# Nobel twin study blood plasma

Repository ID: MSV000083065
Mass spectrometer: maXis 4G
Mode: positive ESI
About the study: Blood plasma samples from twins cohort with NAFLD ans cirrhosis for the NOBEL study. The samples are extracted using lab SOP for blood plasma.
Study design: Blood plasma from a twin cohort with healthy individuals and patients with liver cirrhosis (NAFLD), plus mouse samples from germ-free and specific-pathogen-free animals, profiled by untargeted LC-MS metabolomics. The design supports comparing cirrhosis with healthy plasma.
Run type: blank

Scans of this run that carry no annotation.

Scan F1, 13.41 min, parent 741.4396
85.1001 6 | 86.0985 6 | 101.0600 6 | 140.0737 7 | 145.0482 5 | 145.1039 6 | 149.0471 6 | 167.0582 6
184.0714 58 | 197.0740 8 | 202.0479 6 | 255.1282 7 | 257.1357 7 | 282.2746 8 | 299.0636 7 | 310.3074 7
367.0350 5 | 404.8760 5 | 443.2565 5 | 572.3992 6 | 674.6008 5 | 741.4397 100

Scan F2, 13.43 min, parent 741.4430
81.0684 4 | 115.0766 6 | 124.9969 7 | 160.0440 5 | 184.0727 52 | 221.1588 5 | 239.0975 5 | 239.1307 4
260.1092 4 | 261.1451 4 | 308.3119 5 | 344.9712 8 | 345.1947 4 | 491.2564 5 | 503.1115 5 | 693.1799 4
715.9645 4 | 737.4714 4 | 738.4823 5 | 739.4040 6 | 739.4990 5 | 741.4385 100

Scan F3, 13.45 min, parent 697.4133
101.0619 5 | 152.0811 3 | 157.0880 4 | 168.1107 4 | 173.0177 5 | 184.8940 4 | 191.8962 3 | 193.1532 6
235.0205 3 | 251.0539 5 | 307.1061 7 | 358.8186 4 | 362.0747 4 | 363.1657 5 | 416.7892 5 | 419.1901 4
436.0786 3 | 475.2893 5 | 631.5782 4 | 639.3862 4 | 695.3475 4 | 697.4127 100

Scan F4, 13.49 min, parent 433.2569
124.9692 6 | 152.0311 6 | 166.0618 6 | 179.1045 8 | 184.0728 15 | 190.9067 8 | 191.0625 6 | 205.0099 6
215.0844 7 | 218.8941 7 | 222.9650 7 | 227.0940 6 | 249.2572 6 | 251.0964 8 | 264.0814 8 | 320.1053 7
332.1464 6 | 337.9355 6 | 363.2342 6 | 396.1193 7 | 426.3119 10 | 433.2570 100

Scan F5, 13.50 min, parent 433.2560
90.9758 8 | 113.0603 7 | 123.0404 7 | 161.1028 7 | 174.9846 8 | 175.1080 7 | 184.0729 15 | 236.0638 7
251.1300 11 | 259.1141 7 | 264.2649 7 | 264.9381 7 | 280.9959 8 | 329.1566 7 | 332.8713 9 | 388.8014 9
430.3635 7 | 431.1348 8 | 431.2222 8 | 431.2962 7 | 431.3518 8 | 433.2559 100

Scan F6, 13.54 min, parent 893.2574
149.0473 14 | 167.0571 12 | 223.0644 19 | 224.0637 13 | 225.0423 19 | 265.0201 10 | 267.0013 22 | 281.0499 18
285.0083 31 | 297.0819 15 | 299.0606 50 | 300.0625 14 | 341.0171 16 | 355.0694 100 | 356.0692 34 | 357.0697 21
359.0277 22 | 371.1016 37 | 372.0989 12 | 429.0878 15 | 445.1208 19 | 503.1072 15

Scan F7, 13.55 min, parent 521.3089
115.0770 2 | 147.0634 2 | 167.0526 4 | 167.1796 2 | 178.0658 2 | 183.0627 2 | 190.9039 4 | 223.0624 8
227.0571 2 | 235.1988 3 | 258.0091 2 | 265.0205 2 | 274.0870 2 | 287.0889 2 | 299.0508 4 | 363.1785 2
422.7456 3 | 459.3912 2 | 460.2270 3 | 499.0814 2 | 504.3233 2 | 521.3085 100

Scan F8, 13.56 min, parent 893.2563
167.0549 16 | 225.0419 15 | 239.0938 18 | 266.9984 22 | 281.0508 18 | 285.0096 33 | 299.0623 50 | 300.0588 14
301.0595 13 | 341.0130 15 | 355.0712 100 | 356.0731 18 | 357.0637 12 | 359.0285 18 | 361.0277 11 | 371.1035 37
372.1035 12 | 373.1004 12 | 429.0946 18 | 445.1248 25 | 446.1266 12 | 503.1100 10

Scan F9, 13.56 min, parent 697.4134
107.0433 4 | 111.0423 3 | 122.0314 4 | 134.1135 4 | 137.0605 4 | 140.0453 5 | 142.1685 4 | 155.0320 4
187.9819 4 | 227.1411 4 | 231.1915 4 | 245.9926 5 | 258.9137 4 | 260.0774 4 | 282.1118 4 | 311.1581 6
321.1631 4 | 329.1633 4 | 344.9795 4 | 447.2283 5 | 694.4811 5 | 697.4126 100

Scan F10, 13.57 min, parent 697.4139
83.0871 3 | 111.1192 3 | 123.0420 2 | 137.0580 3 | 140.0837 3 | 155.0320 3 | 184.0692 6 | 190.9025 4
191.9040 2 | 223.1024 2 | 224.0958 3 | 282.1363 3 | 330.8328 3 | 357.1884 2 | 447.3752 3 | 463.2109 3
625.3221 3 | 633.8828 3 | 679.6313 3 | 695.4991 3 | 695.6237 4 | 697.4136 100

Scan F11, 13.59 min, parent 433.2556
81.0678 7 | 86.0960 8 | 89.0608 8 | 123.1149 9 | 141.0899 8 | 164.0059 8 | 170.0006 11 | 176.8937 8
184.0762 18 | 190.9017 9 | 197.8747 11 | 216.8846 7 | 232.2103 8 | 233.9055 7 | 247.0559 8 | 323.1785 8
375.1736 8 | 395.0070 9 | 395.1625 8 | 431.1942 11 | 431.3598 12 | 433.2591 100

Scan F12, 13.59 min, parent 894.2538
91.0590 19 | 102.0868 15 | 124.1186 15 | 149.0455 25 | 150.0448 17 | 184.0768 17 | 240.0967 17 | 281.0561 16
282.0506 23 | 285.0022 16 | 287.1938 14 | 299.0670 36 | 304.0159 14 | 305.9749 24 | 332.9998 19 | 355.0655 100
359.0264 19 | 429.0937 24 | 445.1197 28 | 446.1147 20 | 515.2380 15 | 875.2521 18

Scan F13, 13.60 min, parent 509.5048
75.0431 7 | 97.0990 6 | 140.8781 6 | 199.1531 6 | 247.0608 10 | 253.2601 26 | 254.2502 92 | 268.0620 6
271.2734 24 | 281.2964 22 | 282.2786 100 | 283.2805 28 | 299.3135 31 | 315.1985 6 | 357.0182 6 | 476.2325 6
477.9407 7 | 486.9161 6 | 489.8137 10 | 506.3462 11 | 507.2209 11 | 509.4999 83

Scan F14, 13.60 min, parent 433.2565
83.0622 9 | 96.9154 10 | 122.8550 10 | 123.0782 9 | 157.0944 11 | 161.0847 10 | 184.0708 9 | 205.0800 9
207.0904 9 | 213.0183 16 | 232.9777 10 | 233.0836 11 | 237.0658 9 | 238.1181 11 | 247.0452 12 | 279.2677 9
325.1423 13 | 386.1248 10 | 398.2799 10 | 431.1828 10 | 431.2395 25 | 433.2554 100

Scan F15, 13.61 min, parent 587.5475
82.9456 7 | 121.0663 6 | 124.0901 8 | 129.0706 9 | 131.0703 7 | 175.0338 8 | 175.1328 7 | 189.0093 10
207.0333 6 | 235.0131 6 | 240.8731 7 | 259.1959 8 | 260.8317 7 | 274.9917 6 | 321.1615 7 | 323.9182 6
359.1833 8 | 476.7518 8 | 479.2043 7 | 512.1594 6 | 532.5086 8 | 587.5444 100

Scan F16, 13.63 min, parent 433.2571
80.9497 12 | 83.0492 8 | 137.0529 10 | 148.9649 8 | 184.0704 25 | 188.1188 11 | 192.8553 8 | 199.0426 9
201.0273 8 | 205.0155 8 | 238.1045 8 | 262.2621 9 | 267.0872 9 | 278.1438 8 | 285.9971 9 | 317.1523 9
322.1342 8 | 333.1862 11 | 373.1645 10 | 375.2520 8 | 429.8159 9 | 433.2552 100

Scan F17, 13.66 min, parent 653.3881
109.0982 2 | 155.0270 3 | 184.0737 2 | 193.1985 2 | 195.1402 2 | 208.8730 2 | 218.8711 2 | 235.1397 2
241.1438 2 | 243.0830 2 | 251.0463 2 | 255.1205 2 | 264.2707 2 | 271.1186 3 | 282.2756 2 | 291.2068 2
321.7809 2 | 351.2342 3 | 389.9487 2 | 475.2813 2 | 650.6539 2 | 653.3882 100

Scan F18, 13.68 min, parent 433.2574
80.9497 8 | 124.9953 5 | 126.0252 6 | 161.0974 6 | 163.0772 7 | 166.0983 7 | 178.8963 6 | 184.0760 11
196.0455 10 | 227.0743 6 | 240.1281 6 | 249.1199 7 | 258.0202 6 | 295.1025 6 | 295.1534 5 | 341.1522 5
349.0793 6 | 367.7605 6 | 381.1648 5 | 431.0280 7 | 431.2234 6 | 433.2621 100

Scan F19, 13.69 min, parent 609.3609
80.0215 2 | 126.0236 2 | 133.1024 2 | 196.9398 3 | 233.0325 3 | 249.0803 2 | 266.2856 2 | 281.1400 4
310.3039 2 | 321.2548 2 | 327.0849 6 | 327.2247 2 | 352.9284 3 | 383.1340 2 | 400.9886 2 | 439.2184 2
482.2079 2 | 495.2702 5 | 543.0494 2 | 551.3289 8 | 607.3989 7 | 609.3602 100

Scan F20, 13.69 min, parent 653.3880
121.0620 4 | 123.0802 4 | 139.0393 4 | 147.9802 3 | 165.1639 3 | 181.0240 3 | 199.0594 3 | 221.1199 3
224.2455 3 | 243.0757 3 | 264.2751 3 | 278.2892 2 | 287.1557 4 | 328.8291 3 | 349.1722 3 | 353.1201 3
405.7464 2 | 407.3080 3 | 436.9713 3 | 583.4566 3 | 634.6189 3 | 653.3892 100

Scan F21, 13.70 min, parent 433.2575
85.0270 6 | 135.0008 8 | 148.0752 6 | 149.0903 8 | 154.0956 9 | 157.0943 6 | 181.0571 6 | 181.0851 8
184.0730 38 | 185.1141 9 | 190.9001 8 | 193.0914 8 | 204.9798 9 | 237.1052 7 | 277.1172 8 | 287.1651 6
334.8080 8 | 355.2201 7 | 377.7352 9 | 403.4043 6 | 426.2969 9 | 433.2599 100

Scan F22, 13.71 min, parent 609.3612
101.0632 2 | 135.1188 2 | 137.0602 2 | 147.1141 2 | 151.0317 2 | 202.0437 1 | 228.9928 1 | 243.0758 3
246.0570 2 | 260.9750 2 | 311.3054 1 | 323.1288 1 | 327.0863 2 | 439.1985 2 | 495.2686 4 | 551.3418 6
566.5818 2 | 606.4109 2 | 607.2903 2 | 607.3962 10 | 607.5860 3 | 609.3615 100

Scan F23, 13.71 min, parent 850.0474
86.0950 7 | 153.0022 9 | 173.9920 7 | 175.9873 10 | 184.0729 27 | 185.0807 8 | 190.9091 6 | 227.0492 6
248.9120 10 | 301.0495 6 | 321.1353 7 | 355.0660 10 | 358.8165 7 | 458.8838 6 | 563.9686 9 | 581.9839 6
655.9656 8 | 675.9759 17 | 808.0026 100 | 809.0089 15 | 835.5275 6 | 850.0411 14

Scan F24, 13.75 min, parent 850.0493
124.9982 12 | 155.9792 8 | 184.0764 52 | 189.0548 12 | 196.0287 10 | 218.0443 9 | 227.9346 12 | 240.0939 9
245.9373 13 | 283.9937 11 | 291.0928 9 | 293.8478 9 | 361.1984 9 | 453.9497 10 | 471.9554 12 | 563.9631 10
610.3507 8 | 675.4383 9 | 758.4401 13 | 807.9896 100 | 809.0124 54 | 810.0027 11

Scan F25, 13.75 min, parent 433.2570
97.0670 7 | 123.0805 11 | 146.9576 6 | 149.0208 8 | 151.0762 9 | 157.0472 6 | 173.0782 7 | 178.9991 8
191.9059 6 | 194.8690 8 | 218.0409 7 | 257.9969 6 | 285.1913 6 | 293.1140 6 | 314.8257 6 | 343.1638 6
344.1490 6 | 347.0908 6 | 349.2115 6 | 427.3029 7 | 431.3082 7 | 433.2586 100

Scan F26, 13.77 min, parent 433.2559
80.9497 6 | 86.0968 8 | 89.0582 6 | 117.9585 8 | 123.0444 6 | 124.9991 6 | 138.0608 6 | 169.0841 7
175.0025 6 | 184.0833 6 | 185.0773 6 | 191.0695 6 | 197.0201 6 | 219.0967 6 | 280.0728 8 | 337.2025 6
387.2855 9 | 398.7742 7 | 426.2922 9 | 431.2053 9 | 431.3374 6 | 433.2578 100

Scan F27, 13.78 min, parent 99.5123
86.9418 6 | 88.0045 94 | 88.9985 12 | 97.0091 100 | 98.0066 9

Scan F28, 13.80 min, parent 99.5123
78.9978 9 | 88.0035 66 | 88.9990 46 | 97.0092 100 | 97.1042 5 | 98.0050 32

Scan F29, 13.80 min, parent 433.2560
123.0781 9 | 137.0960 8 | 143.0706 8 | 153.1234 11 | 176.9836 8 | 180.0202 8 | 184.0031 11 | 229.0023 8
237.1120 8 | 260.2322 9 | 267.1360 8 | 276.8025 8 | 293.9181 9 | 305.1313 7 | 331.1933 9 | 334.1964 11
357.1561 7 | 359.1526 12 | 431.1855 8 | 431.2288 8 | 431.4262 9 | 433.2557 100

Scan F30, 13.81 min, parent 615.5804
135.1161 7 | 188.9065 7 | 235.1327 7 | 247.9280 7 | 264.9301 7 | 269.9395 9 | 277.1802 7 | 283.1103 13
287.1149 7 | 292.9698 10 | 333.1352 7 | 363.3810 7 | 371.1668 11 | 443.4071 7 | 484.0862 8 | 521.0301 7
529.5426 7 | 587.8476 10 | 612.3787 7 | 613.3411 11 | 613.4234 7 | 615.5732 100

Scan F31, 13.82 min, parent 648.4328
99.0778 24 | 149.0987 26 | 188.0753 24 | 233.1976 70 | 277.2171 44 | 292.0220 24 | 297.1026 32 | 299.1541 24
306.1263 31 | 329.1549 42 | 387.7039 24 | 400.9966 28 | 474.3164 27 | 475.3205 68 | 483.2592 26 | 586.4398 73
587.4352 50 | 608.4073 40 | 609.4380 60 | 632.6256 44 | 646.5337 25 | 648.4371 100

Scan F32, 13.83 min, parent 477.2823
80.9489 2 | 123.0427 5 | 123.0831 2 | 137.0586 5 | 140.9050 2 | 156.0362 3 | 158.0695 3 | 190.8996 5
243.1317 2 | 245.0410 2 | 267.0107 2 | 268.1224 3 | 336.2256 3 | 351.1911 3 | 357.1841 2 | 363.1787 7
365.1648 3 | 420.2422 2 | 475.2166 3 | 475.2766 5 | 475.3986 6 | 477.2810 100

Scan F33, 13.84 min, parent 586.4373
90.9770 10 | 99.0470 13 | 121.9668 11 | 123.0377 10 | 126.1026 13 | 170.0377 10 | 197.0818 12 | 250.0661 56
268.1440 11 | 293.1925 15 | 306.1241 44 | 362.1827 27 | 363.1891 13 | 364.2025 19 | 418.2487 28 | 418.2740 24
474.3138 100 | 475.3111 49 | 530.3693 24 | 531.3864 23 | 532.3793 10 | 586.4418 54

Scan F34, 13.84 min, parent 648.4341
89.0569 27 | 115.9629 32 | 139.0900 25 | 151.0735 26 | 211.1338 36 | 247.2351 28 | 250.0658 28 | 271.1570 33
283.1206 26 | 321.2390 26 | 341.1956 28 | 362.2106 26 | 391.1988 30 | 435.2305 34 | 462.1591 33 | 474.3241 33
483.0042 32 | 530.3651 38 | 583.9563 27 | 586.4403 98 | 608.4100 56 | 648.4263 100

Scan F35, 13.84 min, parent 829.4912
124.9982 12 | 140.9964 12 | 146.9833 21 | 173.0942 14 | 184.0737 100 | 246.1063 13 | 287.0444 15 | 287.1443 15
291.1068 14 | 311.1448 16 | 341.2902 14 | 359.1601 14 | 403.2330 12 | 468.1524 12 | 482.3615 12 | 572.5347 13
587.5324 17 | 606.3243 11 | 757.3851 15 | 767.7208 14 | 808.5549 11 | 827.7335 18

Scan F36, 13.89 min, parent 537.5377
123.0462 30 | 185.1143 18 | 198.0780 18 | 213.0136 16 | 264.2751 19 | 274.9814 15 | 281.2898 38 | 282.2806 100
283.0294 33 | 283.2840 36 | 286.3046 15 | 299.3059 32 | 307.1165 16 | 309.1095 15 | 314.3479 15 | 370.1732 17
371.1645 17 | 419.2331 31 | 461.2480 16 | 489.8027 49 | 535.2317 22 | 537.5358 40

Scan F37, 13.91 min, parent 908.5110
81.0699 16 | 104.1080 21 | 146.9807 13 | 153.0576 11 | 184.0814 15 | 185.1066 16 | 190.8958 18 | 212.0461 12
246.9060 21 | 266.9872 16 | 303.9824 16 | 305.9779 100 | 306.9937 20 | 308.9959 12 | 355.0763 11 | 401.8206 12
610.5693 15 | 623.5157 16 | 741.4167 15 | 879.8428 18 | 906.5238 14 | 908.5148 69

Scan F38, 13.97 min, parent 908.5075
160.0744 12 | 220.8957 13 | 228.0286 14 | 246.9080 11 | 259.1080 12 | 260.9262 11 | 261.0070 11 | 266.9983 19
283.0186 21 | 283.9992 13 | 305.9759 100 | 306.9859 20 | 326.9636 10 | 400.1943 16 | 415.2454 12 | 469.3536 11
603.5316 11 | 625.1306 11 | 741.4476 17 | 767.0510 15 | 901.5894 10 | 908.5090 83

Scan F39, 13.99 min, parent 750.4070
104.1086 10 | 123.0462 10 | 184.0724 100 | 190.9045 14 | 204.0667 18 | 262.0487 9 | 283.0662 11 | 315.0933 12
354.2029 14 | 387.2129 20 | 405.1912 11 | 482.8239 10 | 485.1312 12 | 694.3608 13 | 708.0059 10 | 709.3870 49
710.3804 32 | 711.3854 43 | 712.3790 31 | 747.6121 12 | 747.6413 14 | 748.6063 25

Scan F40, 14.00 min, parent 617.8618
168.9464 31 | 195.0988 19 | 207.9515 23 | 210.9196 21 | 219.1748 33 | 228.9076 28 | 246.9200 43 | 259.1735 37
280.3058 19 | 287.9500 26 | 331.9604 30 | 336.1254 24 | 338.0118 21 | 373.9608 34 | 398.9666 24 | 475.9954 27
477.9835 36 | 503.4813 18 | 540.0099 100 | 558.0164 33 | 615.2906 21 | 615.5825 88

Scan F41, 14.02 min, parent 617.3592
165.9481 35 | 168.0042 30 | 203.1511 36 | 219.1744 100 | 225.9345 40 | 227.9284 51 | 243.9417 34 | 245.9353 42
247.9368 32 | 270.9437 30 | 274.9464 32 | 276.0236 40 | 309.9496 48 | 331.9480 42 | 336.1180 50 | 352.0073 31
393.9709 38 | 413.9696 43 | 540.0093 57 | 614.4851 31 | 615.5775 53 | 617.3640 33

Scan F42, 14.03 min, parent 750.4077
98.9872 15 | 124.9992 18 | 175.1141 14 | 181.0842 13 | 184.0729 100 | 206.9205 11 | 219.0951 13 | 279.0157 12
305.0045 14 | 323.0467 11 | 332.7987 12 | 333.0614 11 | 377.1274 14 | 433.1271 14 | 695.3391 13 | 709.3889 90
710.3786 44 | 711.3983 34 | 712.4009 30 | 746.5957 17 | 747.5988 14 | 748.5747 13

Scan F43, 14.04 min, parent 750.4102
123.1165 12 | 143.0137 10 | 166.0625 16 | 184.0723 85 | 190.9041 15 | 197.7631 11 | 252.1300 10 | 275.0826 10
302.0494 11 | 387.2206 10 | 465.5657 11 | 475.1548 10 | 489.1678 14 | 693.3499 18 | 694.3603 24 | 709.3760 100
710.3903 53 | 711.3804 49 | 712.3849 38 | 746.5991 17 | 747.6057 12 | 748.6363 12

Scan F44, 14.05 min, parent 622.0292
190.9046 3 | 208.9831 3 | 225.9298 3 | 225.9970 3 | 227.9285 3 | 229.9237 5 | 243.9398 4 | 245.9388 5
247.9337 4 | 269.9398 6 | 287.9481 3 | 289.9429 5 | 393.9717 5 | 455.9942 3 | 456.7845 2 | 475.9987 7
477.9942 7 | 518.0089 3 | 540.0080 14 | 619.4136 8 | 620.4082 4 | 622.0309 100

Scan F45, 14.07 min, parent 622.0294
168.0017 3 | 212.9128 6 | 232.9217 4 | 241.9377 4 | 245.9355 5 | 246.9240 4 | 247.9330 7 | 250.9144 4
289.9368 5 | 290.9228 6 | 311.9395 4 | 331.9496 6 | 351.9606 4 | 393.9746 5 | 455.9823 4 | 475.9980 4
477.9701 4 | 540.0059 18 | 541.0073 4 | 558.0309 5 | 619.4139 4 | 622.0269 100

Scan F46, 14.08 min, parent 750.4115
123.0419 15 | 175.1121 10 | 184.0746 55 | 185.0736 8 | 189.9799 8 | 190.9075 8 | 203.0373 7 | 319.0372 16
331.1595 8 | 387.2026 13 | 471.1529 7 | 473.1457 9 | 592.4918 9 | 639.2861 7 | 693.3517 15 | 709.3813 100
710.3767 52 | 711.3782 52 | 712.3837 12 | 746.6368 7 | 747.3957 10 | 747.6200 17

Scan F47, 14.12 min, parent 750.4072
137.0494 9 | 184.0725 63 | 185.0774 11 | 200.1429 9 | 219.0944 14 | 239.1067 9 | 255.1153 8 | 305.8010 10
317.0385 8 | 331.1400 10 | 471.1424 9 | 473.2347 7 | 647.2709 7 | 693.3611 23 | 695.3585 19 | 709.3793 100
710.3834 25 | 711.3835 36 | 712.3809 20 | 725.9996 10 | 746.6073 10 | 747.6073 10

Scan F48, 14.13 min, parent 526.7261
80.9461 12 | 83.0876 13 | 90.9762 10 | 95.0847 11 | 154.9746 11 | 179.0583 10 | 188.9081 15 | 190.9055 100
191.9012 31 | 203.0464 10 | 203.1779 10 | 208.9120 38 | 209.9198 16 | 219.1036 11 | 297.1319 11 | 357.1428 11
384.7406 11 | 406.7701 14 | 465.2262 11 | 491.8188 11 | 505.3671 10 | 517.3337 10

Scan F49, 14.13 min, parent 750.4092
80.9451 8 | 98.9836 10 | 123.0417 18 | 184.0749 28 | 191.0680 14 | 219.0922 13 | 256.1328 10 | 273.1441 10
331.1432 17 | 381.2033 10 | 399.8563 8 | 418.1044 9 | 478.0657 11 | 506.1810 9 | 685.7968 8 | 709.3755 100
710.3941 51 | 711.3757 47 | 712.3845 15 | 746.6033 23 | 747.4915 8 | 747.5998 21

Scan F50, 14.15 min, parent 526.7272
80.9460 12 | 83.0881 15 | 134.1084 12 | 144.9879 13 | 157.0976 14 | 159.0759 17 | 179.0707 12 | 184.0757 31
190.8700 22 | 190.9008 100 | 191.9012 23 | 208.9095 16 | 209.0788 19 | 218.9838 20 | 269.1313 13 | 293.2039 17
482.8620 12 | 485.8037 18 | 523.2761 11 | 523.3425 18 | 523.5170 14 | 523.5739 12

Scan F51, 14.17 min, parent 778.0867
85.0994 14 | 137.0545 13 | 146.9809 20 | 159.0375 14 | 184.0766 63 | 203.0288 15 | 219.0629 20 | 243.9384 45
271.1213 25 | 274.1372 16 | 286.9952 15 | 317.9413 23 | 369.2049 17 | 373.1030 16 | 416.1876 19 | 513.9612 13
594.1610 13 | 611.3008 14 | 689.6514 14 | 693.9918 100 | 736.0409 54 | 774.6215 41

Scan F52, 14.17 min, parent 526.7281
80.9495 10 | 99.0462 12 | 99.1151 11 | 109.1029 12 | 150.1029 13 | 190.9021 100 | 191.8980 16 | 206.8972 12
208.9197 21 | 231.2091 10 | 265.8931 9 | 267.1529 10 | 277.1346 10 | 317.1085 9 | 357.1554 10 | 357.9357 12
446.7098 11 | 471.6869 10 | 476.9870 12 | 481.7069 11 | 483.2486 16 | 523.3197 20

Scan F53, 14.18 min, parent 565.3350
80.9477 1 | 113.0590 1 | 137.0562 2 | 188.0274 2 | 207.0951 1 | 209.0885 2 | 265.0671 1 | 281.2947 6
282.2795 12 | 283.2875 2 | 299.3095 4 | 300.3095 2 | 309.3316 2 | 310.3076 16 | 311.3186 5 | 327.3373 4
339.1369 1 | 430.1317 1 | 467.4995 2 | 556.0756 1 | 563.3732 2 | 565.3361 100

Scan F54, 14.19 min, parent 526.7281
122.0321 16 | 124.0808 17 | 137.0542 16 | 137.0954 17 | 150.0628 19 | 188.8981 20 | 190.9014 100 | 191.9058 35
193.0821 22 | 237.1091 22 | 267.1924 16 | 269.2718 18 | 295.1516 18 | 321.8782 16 | 325.0705 16 | 339.1778 16
369.1274 23 | 394.2407 16 | 447.9458 20 | 452.2177 18 | 461.0147 17 | 524.2946 34

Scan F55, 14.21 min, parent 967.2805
149.0482 11 | 167.0533 12 | 225.0376 14 | 239.0946 29 | 266.9969 26 | 281.0512 19 | 285.0131 15 | 299.0635 28
300.0582 14 | 301.0619 16 | 341.0174 15 | 355.0699 100 | 356.0650 29 | 357.0697 16 | 359.0304 42 | 361.0274 21
371.0998 58 | 372.1030 11 | 429.0897 47 | 430.0951 17 | 431.0850 20 | 445.1165 25

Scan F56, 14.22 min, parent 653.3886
109.0993 1 | 189.0784 2 | 190.9032 1 | 195.0941 2 | 239.0875 3 | 255.1581 2 | 264.2687 18 | 265.2740 10
299.0644 2 | 332.1243 2 | 360.0256 2 | 380.8620 1 | 419.1913 2 | 484.4530 1 | 547.6526 2 | 581.2977 2
605.4406 2 | 632.6365 8 | 633.6450 6 | 650.6546 1 | 651.3000 2 | 653.3881 100

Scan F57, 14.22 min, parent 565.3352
129.0914 3 | 140.0762 2 | 187.0338 2 | 199.2166 2 | 219.0450 2 | 221.9764 2 | 231.0619 3 | 241.1019 2
264.2731 2 | 265.2726 2 | 267.1167 2 | 281.2887 3 | 282.2769 18 | 283.2800 2 | 295.1538 2 | 299.2982 2
309.3324 6 | 310.3120 16 | 311.3067 2 | 328.3374 2 | 331.1344 2 | 565.3348 100

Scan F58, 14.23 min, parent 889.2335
123.0420 22 | 221.0869 28 | 222.0823 19 | 225.0443 15 | 239.0951 31 | 240.0975 17 | 247.2490 15 | 281.0516 27
281.9853 17 | 283.0209 18 | 285.0092 35 | 299.0617 40 | 341.0239 27 | 355.0651 100 | 357.0675 27 | 359.0266 41
415.0359 16 | 429.0919 89 | 430.0905 55 | 431.0857 35 | 490.9710 15 | 628.5411 24

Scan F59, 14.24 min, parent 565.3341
81.0629 2 | 189.9770 2 | 208.9141 2 | 209.0582 2 | 237.1270 2 | 281.2980 2 | 282.2792 7 | 283.2782 3
309.3232 3 | 310.3107 13 | 311.3139 3 | 330.9842 2 | 377.1402 2 | 395.2119 2 | 451.2173 2 | 472.3585 2
507.2524 2 | 519.3331 2 | 562.3406 2 | 563.3516 2 | 563.5438 2 | 565.3353 100

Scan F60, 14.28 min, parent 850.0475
151.0819 9 | 151.1110 6 | 184.0755 32 | 185.0805 6 | 227.9301 12 | 245.9306 6 | 246.9276 6 | 255.1285 9
267.1223 9 | 281.9680 6 | 319.9287 7 | 329.1829 7 | 351.1624 8 | 413.1906 6 | 426.8069 7 | 594.1812 7
596.2833 6 | 666.4614 7 | 777.6911 6 | 807.9996 100 | 809.0009 17 | 850.0417 10
